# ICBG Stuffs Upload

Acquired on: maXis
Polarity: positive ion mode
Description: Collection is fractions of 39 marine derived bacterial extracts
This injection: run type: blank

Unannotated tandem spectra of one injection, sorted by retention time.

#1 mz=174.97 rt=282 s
138.95: 100; 156.97: 70; 140.98: 43;
120.95: 42; 133.97: 41; 140.96: 38;
174.98: 38; 138.99: 35; 77.66: 34;
110.21: 34

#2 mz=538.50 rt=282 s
330.47: 100; 368.51: 49; 345.97: 47;
413.91: 47; 182.44: 42; 443.17: 42;
368.47: 40; 404.54: 39; 250.91: 38;
340.49: 38

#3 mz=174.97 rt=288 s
174.97: 100; 156.97: 88; 138.95: 79;
133.99: 48; 155.46: 46; 120.95: 44;
106.07: 43; 90.97: 40; 122.79: 40;
134.95: 39

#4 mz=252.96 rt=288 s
198.93: 100; 216.93: 96; 234.95: 85;
67.68: 54; 217.95: 54; 216.96: 51;
177.91: 46; 123.05: 45; 138.97: 42;
252.95: 41

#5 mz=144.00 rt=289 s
133.98: 100; 134.95: 54; 143.98: 48;
106.98: 46; 131.96: 37; 116.93: 36;
79.06: 31; 103.96: 28; 144.11: 27

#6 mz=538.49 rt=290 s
312.46: 100; 339.47: 84; 368.47: 76;
451.48: 66; 348.48: 60; 395.55: 54;
368.51: 53; 330.89: 52; 246.46: 50;
315.93: 47

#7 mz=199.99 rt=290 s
158.97: 100; 138.96: 74; 176.98: 72;
120.95: 42; 122.95: 39; 156.96: 39;
67.81: 36; 175.98: 36; 131.97: 30;
174.98: 29

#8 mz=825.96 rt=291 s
825.98: 100; 132.07: 28; 135.01: 28;
693.67: 26; 268.89: 25; 537.89: 25;
472.92: 24; 649.21: 24; 581.89: 24;
749.13: 24

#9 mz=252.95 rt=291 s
198.93: 100; 234.95: 90; 216.94: 43;
221.92: 43; 168.60: 42; 124.87: 40;
203.94: 37; 252.97: 37; 200.92: 34;
178.40: 33

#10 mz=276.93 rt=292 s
234.95: 100; 212.92: 52; 198.93: 48;
216.94: 36; 248.93: 29; 197.93: 26;
219.93: 26; 70.31: 26; 255.08: 26;
212.40: 25

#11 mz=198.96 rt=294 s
176.98: 100; 138.96: 77; 140.96: 71;
156.97: 71; 174.98: 65; 120.95: 52;
158.98: 42; 82.09: 40; 101.13: 40;
139.96: 39

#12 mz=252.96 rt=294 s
234.95: 100; 198.93: 41; 200.95: 28;
252.95: 24; 230.93: 22; 134.48: 20;
147.08: 19; 236.92: 19; 198.96: 18;
222.92: 17

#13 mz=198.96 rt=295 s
156.97: 100; 174.98: 43; 158.97: 41;
176.98: 38; 138.95: 36; 120.95: 35;
134.94: 30; 130.18: 27; 140.65: 24;
47.46: 23

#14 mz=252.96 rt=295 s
234.95: 100; 239.94: 72; 216.94: 44;
252.96: 36; 180.92: 31; 103.05: 31;
234.78: 27; 50.26: 26; 109.48: 26;
230.94: 26

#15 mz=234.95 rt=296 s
218.94: 100; 234.95: 81; 175.94: 68;
201.92: 62; 138.97: 58; 146.92: 58;
174.98: 58; 216.94: 54; 180.92: 53;
104.96: 52

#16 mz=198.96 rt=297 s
176.98: 100; 174.97: 77; 140.96: 73;
192.99: 69; 138.96: 58; 158.97: 58;
157.96: 54; 156.97: 43; 82.14: 35;
82.06: 34

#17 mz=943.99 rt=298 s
943.99: 100; 738.18: 60; 758.14: 57;
545.95: 53; 301.06: 46; 678.01: 46;
587.18: 42; 570.78: 41; 731.28: 34;
663.34: 30

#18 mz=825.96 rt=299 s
826.00: 100; 825.96: 81; 523.96: 45;
469.95: 39; 470.91: 33; 603.94: 31;
694.19: 31; 224.14: 29; 824.01: 29;
826.15: 29

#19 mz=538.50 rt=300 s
386.47: 100; 399.84: 68; 451.48: 57;
424.49: 46; 442.48: 46; 503.35: 45;
332.85: 44; 321.46: 43; 273.47: 42;
481.80: 42

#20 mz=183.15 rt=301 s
142.98: 100; 133.98: 72; 134.94: 36;
145.00: 35; 88.95: 35; 106.97: 33;
96.48: 31; 119.02: 30; 124.97: 29;
97.96: 28

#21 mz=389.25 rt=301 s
389.24: 100; 285.19: 57; 269.17: 43;
205.14: 41; 233.90: 41; 389.16: 41;
259.08: 41; 360.85: 40; 359.88: 37;
61.19: 35

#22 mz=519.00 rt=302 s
319.93: 100; 321.93: 100; 454.93: 99;
247.93: 85; 313.20: 81; 97.15: 80;
251.10: 75; 166.03: 74; 229.93: 73;
256.97: 73

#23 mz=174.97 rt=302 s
156.96: 100; 138.96: 86; 116.93: 70;
163.96: 62; 55.66: 58; 142.98: 50;
145.96: 50; 134.96: 46; 152.95: 44;
174.97: 44

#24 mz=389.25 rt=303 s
389.24: 100; 269.19: 57; 386.36: 56;
331.92: 54; 294.91: 50; 77.56: 48;
256.85: 48; 318.94: 48; 277.89: 45;
336.92: 45

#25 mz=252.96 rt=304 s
234.95: 100; 252.97: 35; 198.93: 28;
216.94: 23; 158.93: 21; 173.97: 20;
156.97: 20; 114.76: 19; 125.33: 18;
172.90: 18

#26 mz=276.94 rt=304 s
234.95: 100; 216.94: 44; 198.94: 36;
236.94: 32; 152.95: 31; 200.92: 31;
134.94: 28; 166.97: 24; 209.93: 23;
117.04: 23

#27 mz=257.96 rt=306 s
252.95: 100; 198.91: 91; 218.93: 67;
234.95: 60; 200.93: 58; 150.12: 51;
173.99: 50; 208.44: 48; 216.93: 48;
155.92: 46

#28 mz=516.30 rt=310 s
462.25: 100; 257.20: 91; 322.82: 91;
319.25: 88; 336.22: 88; 444.44: 88;
295.21: 86; 126.04: 84; 235.14: 84;
516.40: 84

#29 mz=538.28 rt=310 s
377.49: 100; 395.46: 81; 172.99: 78;
454.92: 78; 330.47: 74; 387.40: 73;
95.01: 72; 330.89: 70; 265.93: 69;
348.48: 69

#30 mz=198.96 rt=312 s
174.98: 100; 176.98: 93; 138.96: 63;
140.96: 62; 156.97: 62; 122.95: 52;
134.95: 36; 194.99: 35; 175.97: 32;
159.96: 30

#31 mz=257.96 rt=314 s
252.95: 100; 91.29: 66; 200.93: 58;
236.96: 57; 167.12: 56; 213.94: 56;
198.92: 54; 217.94: 52; 176.94: 50;
84.49: 49

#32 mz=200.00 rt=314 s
176.98: 100; 138.95: 93; 158.97: 86;
156.97: 69; 174.98: 63; 94.62: 58;
121.95: 47; 59.72: 44; 120.96: 44;
134.95: 43

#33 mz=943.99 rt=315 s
943.98: 100; 897.52: 31; 944.16: 31;
630.84: 30; 772.70: 29; 719.13: 27;
848.10: 24; 524.54: 22; 883.95: 21;
89.38: 19

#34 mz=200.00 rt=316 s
156.96: 100; 176.98: 48; 170.97: 45;
174.98: 42; 134.95: 39; 140.96: 39;
174.34: 37; 134.82: 32; 186.93: 32;
157.97: 32

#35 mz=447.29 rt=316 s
447.29: 100; 79.38: 50; 392.83: 39;
110.97: 36; 294.87: 31; 447.21: 30;
385.25: 28; 377.02: 27; 230.92: 26;
277.08: 26

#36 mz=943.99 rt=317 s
944.00: 100; 571.13: 36; 685.66: 34;
843.71: 34; 871.12: 34; 778.33: 33;
244.14: 32; 686.67: 29; 691.67: 28;
787.74: 28

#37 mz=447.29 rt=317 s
447.29: 100; 447.34: 41; 420.75: 36;
231.93: 35; 202.11: 33; 374.80: 33;
223.14: 32; 408.83: 32; 194.91: 30;
310.90: 28

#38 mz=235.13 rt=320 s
168.93: 100; 216.94: 87; 198.92: 67;
218.95: 63; 234.95: 59; 132.96: 50;
177.01: 50; 174.94: 48; 186.96: 46;
142.12: 45

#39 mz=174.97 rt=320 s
174.98: 100; 133.98: 54; 106.96: 53;
81.66: 51; 138.96: 51; 115.97: 50;
156.96: 43; 158.97: 41; 58.02: 39;
75.48: 38

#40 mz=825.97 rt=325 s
825.96: 100; 171.95: 52; 693.94: 48;
730.28: 47; 377.94: 46; 245.88: 44;
553.81: 44; 56.86: 41; 158.97: 40;
267.90: 40

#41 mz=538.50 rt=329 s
283.47: 100; 312.47: 94; 451.51: 84;
268.93: 82; 395.47: 82; 503.71: 79;
264.11: 78; 311.41: 78; 321.45: 78;
348.48: 78

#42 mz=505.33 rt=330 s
505.33: 100; 408.88: 21; 436.35: 21;
426.82: 19; 270.15: 18; 330.39: 18;
351.88: 17; 386.80: 17; 503.28: 17;
265.21: 17

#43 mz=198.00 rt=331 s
156.96: 100; 138.95: 93; 176.98: 78;
158.97: 71; 174.98: 60; 120.96: 58;
122.96: 53; 140.96: 36; 146.04: 36;
133.36: 31

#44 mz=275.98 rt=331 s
216.94: 100; 243.92: 50; 198.94: 49;
236.99: 48; 234.95: 48; 104.55: 45;
140.92: 44; 236.94: 44; 152.95: 44;
178.92: 42

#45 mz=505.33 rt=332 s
505.33: 100; 428.84: 61; 394.92: 44;
309.68: 37; 306.86: 32; 494.90: 32;
505.39: 30; 280.90: 29; 324.88: 28;
387.24: 28

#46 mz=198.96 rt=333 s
174.98: 100; 176.98: 97; 156.97: 79;
158.96: 63; 116.93: 44; 120.95: 44;
170.96: 40; 97.01: 35; 147.60: 35;
107.00: 34

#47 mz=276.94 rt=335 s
234.95: 100; 216.94: 74; 180.92: 67;
264.88: 50; 169.97: 47; 212.92: 47;
162.95: 44; 213.95: 44; 198.93: 42;
129.28: 41

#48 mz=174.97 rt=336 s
156.96: 100; 133.99: 58; 146.10: 54;
138.96: 52; 130.96: 49; 142.98: 47;
118.93: 44; 174.97: 44; 134.95: 43;
129.08: 38

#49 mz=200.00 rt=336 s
138.96: 100; 174.97: 78; 120.95: 64;
140.96: 64; 122.95: 55; 176.98: 52;
143.94: 49; 156.98: 48; 83.37: 46;
157.96: 44

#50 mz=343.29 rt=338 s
240.23: 100; 241.23: 29; 49.84: 14;
224.91: 12; 312.91: 12; 250.95: 12;
221.92: 11; 245.92: 11; 72.48: 10;
95.10: 10

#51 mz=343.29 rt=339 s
240.24: 100; 241.23: 30; 95.09: 21;
227.87: 18; 299.89: 18; 266.86: 17;
278.90: 17; 301.38: 17; 87.39: 16;
181.02: 16

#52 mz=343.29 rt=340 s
240.23: 100; 115.42: 28; 198.97: 27;
245.43: 27; 170.98: 27; 78.50: 26;
266.84: 25; 245.92: 25; 114.10: 22;
164.89: 22

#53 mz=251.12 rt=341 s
234.95: 100; 121.03: 91; 180.92: 81;
198.92: 72; 149.06: 62; 140.92: 59;
185.12: 59; 216.94: 59; 183.77: 55;
210.93: 54

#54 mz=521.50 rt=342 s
320.48: 100; 487.71: 81; 437.12: 57;
441.02: 53; 339.49: 50; 333.18: 46;
388.44: 44; 174.00: 43; 335.17: 42;
226.07: 40

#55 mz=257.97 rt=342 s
234.95: 100; 216.93: 64; 236.95: 55;
254.95: 46; 194.12: 45; 178.92: 44;
107.05: 42; 124.01: 41; 115.01: 39;
181.72: 39

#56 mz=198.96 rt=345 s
156.96: 100; 174.98: 62; 140.96: 50;
138.96: 43; 176.98: 30; 157.97: 29;
104.52: 25; 128.70: 24; 122.95: 23;
120.96: 22

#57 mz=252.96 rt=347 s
234.94: 100; 198.93: 61; 186.91: 55;
231.94: 54; 234.98: 53; 196.92: 52;
205.92: 47; 230.77: 47; 167.91: 45;
190.11: 44

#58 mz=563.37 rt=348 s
563.37: 100; 279.30: 28; 450.86: 27;
460.34: 27; 516.82: 25; 229.97: 25;
275.88: 23; 485.16: 23; 442.49: 21;
472.81: 21

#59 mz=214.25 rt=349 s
174.99: 100; 195.94: 59; 200.95: 59;
133.98: 57; 97.97: 52; 156.89: 51;
134.94: 50; 174.97: 44; 118.92: 43;
214.25: 42

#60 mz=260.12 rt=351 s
236.95: 100; 234.95: 68; 239.06: 40;
156.21: 37; 198.92: 37; 179.04: 35;
250.86: 34; 201.07: 32; 214.91: 31;
252.95: 31

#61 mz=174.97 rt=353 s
156.97: 100; 138.95: 97; 158.96: 52;
157.98: 49; 116.11: 46; 97.23: 42;
51.41: 41; 122.95: 41; 138.97: 39;
158.09: 38

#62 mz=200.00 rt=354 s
176.98: 100; 174.97: 86; 140.96: 79;
156.97: 60; 192.93: 50; 119.05: 49;
157.96: 48; 116.93: 43; 54.44: 41;
49.94: 40

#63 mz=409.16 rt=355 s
409.17: 100; 409.26: 29; 355.25: 24;
277.18: 22; 263.16: 21; 370.07: 21;
289.11: 21; 354.61: 20; 195.03: 19;
370.88: 19

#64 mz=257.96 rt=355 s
234.95: 100; 253.96: 53; 216.92: 51;
218.93: 50; 140.88: 49; 111.03: 47;
143.24: 47; 106.45: 45; 193.45: 45;
83.25: 44

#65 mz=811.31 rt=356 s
425.13: 100; 426.14: 23; 427.14: 12;
566.26: 4; 188.05: 4; 273.32: 4;
276.11: 4; 303.05: 4; 392.79: 4;
564.78: 4

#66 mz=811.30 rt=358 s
425.14: 100; 426.14: 27; 358.88: 19;
394.87: 15; 138.03: 15; 445.91: 14;
568.35: 14; 654.87: 13; 338.38: 12;
409.15: 12

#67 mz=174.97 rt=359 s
174.98: 100; 152.95: 37; 118.93: 35;
156.96: 32; 120.94: 31; 134.95: 31;
138.95: 30; 175.12: 27; 131.90: 21

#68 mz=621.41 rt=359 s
621.42: 100; 409.16: 85; 359.21: 31;
421.27: 30; 344.82: 26; 457.52: 25;
224.88: 22; 464.83: 22; 331.21: 22;
52.30: 21

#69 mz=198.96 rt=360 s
122.95: 100; 138.95: 91; 156.97: 87;
174.97: 73; 143.94: 53; 159.98: 47;
126.20: 45; 176.98: 45; 123.43: 45;
120.96: 44

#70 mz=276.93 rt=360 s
234.95: 100; 198.94: 63; 140.92: 52;
134.95: 48; 152.94: 42; 246.92: 42;
168.91: 40; 184.08: 39; 208.92: 39;
149.02: 37

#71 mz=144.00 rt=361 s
134.94: 100; 106.97: 54; 98.74: 48;
103.95: 32; 135.45: 21; 68.36: 17;
121.97: 11

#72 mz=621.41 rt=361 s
621.43: 100; 389.86: 36; 519.80: 36;
165.53: 35; 73.98: 31; 404.79: 28;
619.37: 28; 528.74: 26; 553.84: 25;
411.36: 25

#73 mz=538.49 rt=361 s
386.49: 100; 348.48: 55; 395.48: 53;
321.93: 48; 451.94: 44; 188.99: 35;
123.10: 34; 376.92: 34; 451.51: 34;
302.45: 33

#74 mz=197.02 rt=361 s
174.98: 100; 140.96: 62; 156.97: 59;
176.98: 49; 138.95: 39; 79.14: 37;
52.52: 30; 161.97: 30; 158.97: 28;
141.13: 28

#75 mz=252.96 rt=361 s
198.92: 100; 203.92: 59; 166.92: 57;
119.02: 51; 216.93: 50; 234.94: 50;
234.96: 49; 218.94: 45; 142.02: 43;
252.99: 42

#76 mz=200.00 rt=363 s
174.98: 100; 138.95: 44; 176.98: 41;
120.95: 29; 164.08: 29; 96.95: 28;
152.00: 28; 173.93: 28; 136.70: 27;
122.95: 27

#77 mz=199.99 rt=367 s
138.96: 100; 156.96: 89; 140.96: 84;
174.98: 59; 158.97: 55; 168.07: 47;
49.01: 44; 176.98: 44; 171.05: 43;
122.95: 42

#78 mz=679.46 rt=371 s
679.46: 100; 184.07: 17; 573.04: 16;
222.91: 15; 398.84: 15; 545.95: 15;
279.88: 14; 511.11: 13; 643.71: 12;
380.25: 12

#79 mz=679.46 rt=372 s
679.46: 100; 383.54: 26; 518.79: 24;
458.90: 22; 184.08: 21; 644.83: 21;
133.09: 20; 378.60: 20; 586.77: 19;
126.07: 19

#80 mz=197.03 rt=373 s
174.97: 100; 170.96: 81; 138.96: 78;
176.98: 55; 120.94: 46; 165.07: 45;
118.47: 42; 161.96: 41; 59.15: 40;
138.91: 40

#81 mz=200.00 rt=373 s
174.99: 100; 140.96: 65; 174.97: 57;
194.98: 57; 137.95: 52; 138.95: 51;
116.06: 49; 177.01: 48; 141.95: 47;
120.95: 46

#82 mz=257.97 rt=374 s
234.95: 100; 108.00: 39; 208.96: 37;
200.93: 36; 188.95: 34; 169.96: 28;
216.93: 28; 208.94: 27; 252.96: 26;
70.65: 24

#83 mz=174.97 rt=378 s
174.97: 100; 156.96: 92; 114.98: 71;
97.97: 52; 73.66: 48; 86.33: 47;
138.96: 47; 168.97: 43; 90.98: 29;
174.99: 20

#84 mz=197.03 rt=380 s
138.96: 100; 156.96: 63; 158.97: 54;
164.07: 45; 156.99: 41; 50.69: 40;
174.99: 40; 175.98: 36; 176.99: 35;
173.01: 35

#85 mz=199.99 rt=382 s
122.95: 100; 140.96: 88; 138.95: 85;
176.98: 82; 174.97: 66; 158.97: 65;
130.12: 55; 156.97: 50; 141.94: 46;
146.22: 45

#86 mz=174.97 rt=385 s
174.97: 100; 133.09: 52; 120.94: 48;
139.01: 44; 74.29: 41; 72.74: 40;
124.98: 40; 118.07: 35; 171.03: 33;
156.95: 30

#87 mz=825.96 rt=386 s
825.96: 100; 496.85: 52; 454.84: 46;
581.95: 43; 602.25: 43; 284.94: 39;
693.19: 39; 706.15: 39; 811.01: 38;
706.70: 37

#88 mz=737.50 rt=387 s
737.50: 100; 715.12: 27; 250.70: 24;
583.02: 24; 233.98: 23; 340.02: 23;
602.72: 21; 582.21: 18; 537.30: 17;
461.21: 17

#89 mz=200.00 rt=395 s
174.97: 100; 192.99: 70; 139.95: 61;
60.19: 60; 122.95: 59; 94.60: 54;
156.97: 48; 158.98: 48; 116.56: 44;
158.95: 44

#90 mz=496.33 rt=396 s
184.07: 100; 104.11: 33; 125.00: 20;
166.06: 14; 313.29: 13; 126.01: 9;
95.10: 9; 479.32: 9; 381.90: 9;
103.50: 8

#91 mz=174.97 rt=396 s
156.96: 100; 138.95: 91; 125.97: 46;
144.08: 41; 133.07: 40; 157.96: 35;
167.93: 34; 174.97: 33; 175.12: 33;
175.15: 33

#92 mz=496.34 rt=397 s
184.07: 100; 125.00: 31; 104.11: 31;
185.08: 11; 313.27: 10; 496.36: 8;
105.11: 6; 258.12: 5; 98.98: 5;
73.44: 5

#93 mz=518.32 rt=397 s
459.25: 100; 460.25: 48; 146.98: 43;
104.10: 42; 415.23: 41; 176.98: 29;
179.11: 28; 342.95: 28; 79.94: 27;
461.27: 27

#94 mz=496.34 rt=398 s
184.07: 100; 125.00: 48; 104.11: 23;
185.08: 14; 163.01: 11; 479.34: 8;
98.98: 8; 258.11: 6; 84.61: 6;
94.80: 6

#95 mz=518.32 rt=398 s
459.25: 100; 104.11: 41; 313.28: 34;
371.85: 26; 156.08: 25; 449.26: 25;
442.03: 24; 515.46: 23; 48.77: 21;
240.76: 21

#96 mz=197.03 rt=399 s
174.98: 100; 176.98: 51; 170.97: 49;
143.94: 45; 73.84: 45; 121.94: 43;
156.97: 43; 197.12: 43; 137.04: 40;
140.96: 40

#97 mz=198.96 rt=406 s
156.96: 100; 138.96: 46; 158.96: 44;
156.98: 43; 77.24: 40; 174.98: 40;
175.00: 39; 175.97: 39; 53.01: 38;
49.67: 35

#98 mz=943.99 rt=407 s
943.99: 100; 750.65: 71; 944.05: 66;
760.74: 60; 755.74: 55; 62.62: 53;
901.94: 51; 673.76: 47; 796.66: 47;
782.63: 46

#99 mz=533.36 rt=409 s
533.37: 100; 533.42: 44; 140.50: 32;
509.66: 31; 497.32: 30; 125.00: 29;
242.94: 29; 141.96: 26; 153.00: 26;
531.85: 26

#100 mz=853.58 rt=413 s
853.58: 100; 594.80: 64; 578.29: 62;
808.98: 59; 676.98: 56; 850.86: 52;
472.98: 50; 761.39: 47; 690.80: 42;
800.10: 42
